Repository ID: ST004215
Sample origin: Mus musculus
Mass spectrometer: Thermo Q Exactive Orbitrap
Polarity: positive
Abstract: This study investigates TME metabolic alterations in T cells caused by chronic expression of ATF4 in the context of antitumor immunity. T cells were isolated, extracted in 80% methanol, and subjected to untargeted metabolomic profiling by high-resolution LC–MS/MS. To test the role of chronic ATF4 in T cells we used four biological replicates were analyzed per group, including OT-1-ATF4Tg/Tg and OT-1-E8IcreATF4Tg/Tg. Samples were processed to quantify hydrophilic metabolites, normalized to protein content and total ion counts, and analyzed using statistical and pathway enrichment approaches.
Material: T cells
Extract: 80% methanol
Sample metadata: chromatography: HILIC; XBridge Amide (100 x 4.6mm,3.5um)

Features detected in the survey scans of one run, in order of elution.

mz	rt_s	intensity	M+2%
130.1057	567	3.0e4	-
178.1336	567	2.8e4	-
102.0661	567	2.5e4	-
176.1028	567	2.2e4	-
350.1007	569	1.2e5	-
109.0760	569	6.2e4	-
94.0651	569	4.2e4	-
243.8970	569	3.8e4	-
153.1384	569	3.4e4	-
85.0841	569	2.9e4	-
174.1487	569	2.2e4	-
214.1910	571	3.6e5	-
259.2376	571	1.4e5	-
139.0974	571	1.0e5	-
127.1231	571	9.6e4	-
104.1121	571	3.9e4	-
112.0757	571	2.9e4	-
218.1383	571	2.7e4	-
135.1091	571	2.3e4	-
255.1699	571	2.3e4	-
104.1110	572	1.1e5	-
170.0922	572	9.5e4	-
197.0918	572	3.4e4	-
228.1419	572	2.6e4	-
216.1223	576	2.6e4	-
124.0757	576	2.3e4	-
284.2326	576	2.1e4	-
74.0964	577	5.6e5	-
247.1396	577	2.9e5	-
287.1959	577	6.7e4	-
201.1231	577	4.2e4	-
83.0628	577	3.5e4	-
106.0684	577	2.7e4	-
258.1809	577	2.6e4	-
241.1542	579	7.7e4	-
278.9838	579	6.0e4	-
300.9657	579	5.0e4	-
185.9384	579	3.6e4	-
175.1187	579	2.9e4	-
103.0865	579	2.7e4	-
180.1129	579	2.4e4	-
198.7105	581	1.5e5	-
92.0164	581	9.6e4	-
169.9646	581	9.5e4	-
233.0765	581	5.7e4	-
263.0102	581	5.2e4	-
227.9230	581	4.7e4	-
284.9919	581	3.2e4	-
215.1023	581	3.0e4	-
314.2430	581	2.2e4	-
269.1068	581	2.1e4	-
132.0963	582	4.3e5	-
153.9906	582	9.7e4	-
132.0602	582	9.6e4	-
134.0694	582	4.9e4	-
170.1286	582	4.1e4	-
208.1328	582	3.7e4	-
308.2173	582	3.6e4	-
143.1177	582	3.1e4	-
189.1787	582	2.9e4	-
111.0264	582	2.6e4	-
146.1602	582	2.3e4	-
317.2061	582	2.1e4	-
349.1168	584	1.1e5	-
145.1335	584	9.8e4	-
786.1596	584	5.5e4	-
146.1589	584	5.1e4	-
215.2226	584	3.8e4	-
146.1287	584	2.2e4	-
203.2227	586	3.1e5	-
133.0734	586	1.3e5	-
313.2478	586	1.3e5	-
132.1424	586	3.9e4	-
176.0291	586	3.5e4	-
91.0519	586	2.5e4	-
257.2331	586	2.2e4	-
60.0558	587	3.5e5	-
273.2167	587	2.2e5	-
282.1190	587	2.1e5	-
225.2070	587	1.6e5	-
134.1173	587	1.2e5	-
204.1227	587	1.1e5	-
156.1017	587	1.1e5	-
187.1074	587	8.9e4	-
116.1069	587	6.2e4	-
316.1682	587	6.0e4	-
449.3894	587	5.5e4	-
149.9926	587	5.1e4	-
134.0186	587	4.5e4	-
277.2631	587	4.5e4	-
380.1474	587	4.1e4	-
218.1748	587	3.8e4	-
156.1493	587	3.4e4	-
191.1248	587	3.1e4	-
396.4130	587	2.9e4	-
188.0915	587	2.9e4	-
255.1699	587	2.4e4	-
174.0759	587	2.2e4	-
132.0694	589	2.0e5	-
322.1061	589	7.0e4	-
132.0608	589	6.5e4	-
192.0030	589	2.2e4	-
190.0972	591	5.2e4	-
146.1710	591	4.6e4	-
257.1855	592	5.3e5	-
170.0323	592	1.7e5	-
154.0584	592	9.7e4	-
204.2260	592	3.1e4	-
263.1385	592	2.6e4	-
104.0528	592	2.2e4	-
132.1113	594	1.1e5	-
162.1182	594	5.1e4	-
266.2081	594	4.5e4	-
449.8912	594	3.5e4	-
190.1296	594	3.5e4	-
162.1214	594	3.1e4	-
178.0608	594	2.4e4	-
132.1082	596	3.2e5	-
132.1094	596	1.5e5	-
118.0819	596	1.1e5	-
442.3816	596	4.4e4	-
83.0577	596	3.9e4	-
197.0919	596	3.3e4	-
233.1491	596	2.6e4	-
192.1016	596	2.6e4	-
136.0214	596	2.3e4	-
255.0643	597	7.5e4	-
251.1497	597	3.7e4	-
207.1447	597	3.2e4	-
236.1389	597	2.8e4	-
194.9664	599	5.3e5	9
178.9924	599	3.2e5	-
210.9402	599	2.0e5	-
366.9430	599	1.3e5	-
388.9253	599	1.1e5	-
176.0915	599	1.0e5	-
372.9512	599	9.1e4	-
216.9484	599	6.2e4	-
232.9220	599	6.1e4	-
666.1298	599	5.7e4	-
244.0937	599	5.4e4	-
334.9952	599	5.1e4	-
251.0692	599	4.5e4	-
205.1180	599	2.8e4	-
242.1747	599	2.3e4	-
259.2012	601	1.9e5	-
350.9692	601	1.4e5	-
162.1051	601	7.7e4	-
404.8988	601	6.4e4	-
380.1110	601	4.5e4	-
300.2275	601	3.2e4	-
251.1860	601	2.7e4	-
152.0815	601	2.6e4	-
144.9817	601	2.5e4	-
217.1043	601	2.3e4	-
176.1391	603	8.5e4	-
326.1074	603	7.9e4	-
178.0859	603	5.0e4	-
220.1175	603	3.8e4	-
118.0612	604	2.1e5	-
114.0315	604	1.4e5	-
98.0576	604	9.1e4	-
134.1284	604	7.0e4	-
200.1390	604	5.8e4	-
252.9249	604	3.8e4	-
810.1286	604	3.2e4	-
168.0920	604	3.0e4	-
268.8986	604	2.9e4	-
156.1381	604	2.7e4	-
393.1724	604	2.7e4	-
193.1544	606	1.1e5	-
202.1435	606	2.4e4	-
76.0779	608	4.9e4	-
246.2172	608	3.1e4	-
142.1224	608	2.9e4	-
154.1223	608	2.9e4	-
161.1283	609	1.0e5	-
147.0891	609	7.7e4	-
104.0818	609	2.7e4	-
252.1086	609	2.6e4	-
130.1226	609	2.4e4	-
213.1230	611	4.3e5	-
89.1073	611	3.3e5	-
217.1291	611	2.4e5	-
368.0280	611	1.7e5	-
173.0919	611	1.6e5	-
245.1857	611	1.3e5	-
84.0443	611	1.0e5	-
148.0524	611	9.6e4	-
118.0826	611	9.0e4	-
252.1436	611	8.0e4	-
226.1546	611	7.4e4	-
287.1959	611	7.2e4	-
147.0843	611	6.9e4	-
159.1682	611	6.9e4	-
176.1027	611	6.4e4	-
222.1122	611	5.8e4	-
273.1804	611	5.4e4	-
175.1187	611	5.1e4	-
390.0097	611	4.7e4	-
166.0933	611	4.6e4	-
374.0357	611	4.1e4	-
212.1391	611	3.4e4	-
183.1490	611	3.3e4	-
188.0915	611	2.9e4	-
169.0605	611	2.2e4	-
615.1729	613	2.5e5	-
637.1550	613	1.5e5	-
178.1224	613	1.1e5	-
348.0432	613	9.4e4	-
308.0719	613	8.0e4	-
384.0019	613	7.8e4	-
132.1209	613	7.3e4	-
308.0756	613	5.9e4	-
659.1361	613	5.0e4	-
198.1235	613	4.0e4	-
135.0844	613	3.7e4	-
245.1129	613	3.7e4	-
189.1788	613	3.2e4	-
278.1229	613	3.2e4	-
106.0684	613	3.2e4	-
170.0923	613	2.5e4	-
99.0916	613	2.4e4	-
216.1592	613	2.3e4	-
91.0582	614	2.9e5	-
243.1699	614	5.2e4	-
77.0709	614	4.1e4	-
422.1049	614	3.8e4	-
105.0697	614	2.4e4	-
118.0906	616	1.1e5	-
92.0591	616	5.0e4	-
152.1181	616	3.2e4	-
168.0922	616	2.9e4	-
148.0539	618	1.6e5	-
204.1591	618	5.4e4	-
72.0444	618	5.3e4	-
164.1280	619	2.5e5	-
117.0658	619	1.5e5	-
152.0472	619	6.8e4	-
301.2116	619	6.0e4	-
157.1699	619	5.5e4	-
167.0814	619	4.9e4	-
196.0967	619	4.3e4	-
91.0519	619	4.0e4	-
298.0963	619	3.7e4	-
231.1335	619	3.1e4	-
133.1103	619	2.9e4	-
156.1493	619	2.8e4	-
257.2334	619	2.6e4	-
299.2323	621	1.6e5	-
352.0541	621	1.6e5	-
131.0815	621	1.5e5	-
203.1135	621	1.4e5	-
347.0497	621	1.0e5	-
231.0973	621	8.6e4	-
653.1293	621	8.1e4	-
120.1017	621	8.1e4	-
215.1176	621	7.5e4	-
148.1159	621	7.0e4	-
675.1095	621	5.7e4	-
188.2006	621	5.3e4	-
160.1077	621	5.2e4	-
179.0483	621	4.6e4	-
153.0658	621	3.8e4	-
220.1328	621	3.7e4	-
103.0865	621	3.5e4	-
190.1071	621	3.4e4	-
138.0546	621	2.9e4	-
123.0997	621	2.9e4	-
255.1699	621	2.8e4	-
195.1490	621	2.7e4	-
201.1596	621	2.6e4	-
255.2429	621	2.4e4	-
131.1179	622	4.8e5	-
166.0532	622	2.4e5	-
236.1489	622	2.2e5	-
145.0972	622	7.2e4	-
111.0552	622	5.7e4	-
499.1074	622	4.6e4	-
231.1237	622	4.6e4	-
375.1976	622	4.6e4	-
148.0494	622	4.0e4	-
258.1224	622	4.0e4	-
272.1501	622	3.9e4	-
215.1751	622	3.9e4	-
405.9836	622	3.7e4	-
230.0785	622	3.7e4	-
143.1177	622	3.0e4	-
77.0213	622	2.7e4	-
193.0969	622	2.4e4	-
239.1485	622	2.4e4	-
194.0922	622	2.2e4	-
171.0762	624	2.7e5	-
87.0440	624	1.5e5	-
132.1189	624	1.1e5	-
149.0574	624	9.8e4	-
184.1078	624	7.2e4	-
145.1080	624	6.7e4	-
207.0874	624	4.2e4	-
202.1071	624	4.2e4	-
118.0920	624	4.0e4	-
211.1914	624	3.8e4	-
296.2326	624	3.4e4	-
247.1661	624	3.3e4	-
308.1142	624	3.2e4	-
537.0627	624	3.0e4	-
201.1676	624	3.0e4	-
102.0549	626	2.2e5	-
207.9979	626	1.8e5	-
192.0240	626	1.6e5	-
169.0969	626	8.7e4	-
185.0321	626	8.6e4	-
355.0506	626	7.8e4	-
339.0766	626	7.5e4	-
223.9718	626	6.7e4	-
126.0741	626	5.3e4	-
135.1012	626	4.2e4	-
210.1234	626	3.9e4	-
386.8473	626	3.5e4	-
195.0762	626	3.3e4	-
203.1024	626	3.0e4	-
189.1019	626	2.9e4	-
86.0600	627	1.7e5	-
377.0323	627	8.3e4	-
132.1151	627	5.1e4	-
393.0066	627	4.2e4	-
129.0740	627	3.9e4	-
768.1195	629	5.9e4	-
146.1705	629	2.7e4	-
190.1265	631	2.7e4	-
118.0716	631	2.2e4	-
132.0967	633	5.0e5	-
132.0847	633	9.6e4	-
145.1083	633	4.5e4	-
252.1437	633	3.8e4	-
431.3867	633	3.8e4	-
207.0142	633	3.6e4	-
236.9880	633	3.3e4	-
178.1336	633	2.9e4	-
144.9818	633	2.8e4	-
216.0975	633	2.7e4	-
102.0662	633	2.3e4	-
195.1602	634	4.4e4	-
118.0931	634	3.7e4	-
191.0401	634	2.7e4	-
280.0915	636	5.4e5	-
560.0778	636	4.8e5	-
132.0923	636	8.9e4	-
582.0595	636	6.8e4	-
190.1435	636	5.7e4	-
257.2221	636	5.0e4	-
132.0610	636	4.6e4	-
166.0801	636	4.4e4	-
146.1708	636	4.0e4	-
214.1182	636	3.6e4	-
316.1626	636	3.5e4	-
83.0628	636	3.4e4	-
204.2261	636	3.2e4	-
130.1057	636	2.6e4	-
191.0811	636	2.3e4	-
217.1044	638	3.6e4	-
165.9876	638	2.8e4	-
209.9563	639	5.0e4	-
186.9951	639	2.5e4	-
154.1225	639	2.3e4	-
216.1590	639	2.0e4	-
178.0085	641	8.1e4	-
88.0393	641	7.4e4	-
348.0170	641	4.9e4	-
133.0544	641	4.6e4	-
132.1240	641	3.6e4	-
216.1223	641	2.9e4	-
226.2102	641	2.3e4	-
132.0971	643	4.8e5	-
193.9823	643	1.1e5	-
208.9723	643	9.3e4	-
385.1283	643	8.0e4	-
561.0809	643	8.0e4	-
598.0336	643	4.7e4	-
289.1863	643	4.1e4	-
363.9909	643	3.9e4	-
186.1122	643	2.8e4	-
222.1232	643	2.4e4	-
245.2331	643	2.2e4	-
285.2167	644	5.1e5	-
192.9984	644	3.2e5	-
148.0967	644	2.4e5	-
155.1178	644	9.9e4	-
133.0659	644	9.1e4	-
132.1424	644	5.0e4	-
183.1491	644	3.4e4	-
133.0688	644	2.9e4	-
252.1086	644	2.9e4	-
110.0964	644	2.7e4	-
194.9965	644	2.5e4	-
198.1315	644	2.2e4	-
177.0244	646	2.1e5	-
155.0425	646	1.2e5	-
74.0235	646	3.9e4	-
111.0916	646	3.5e4	-
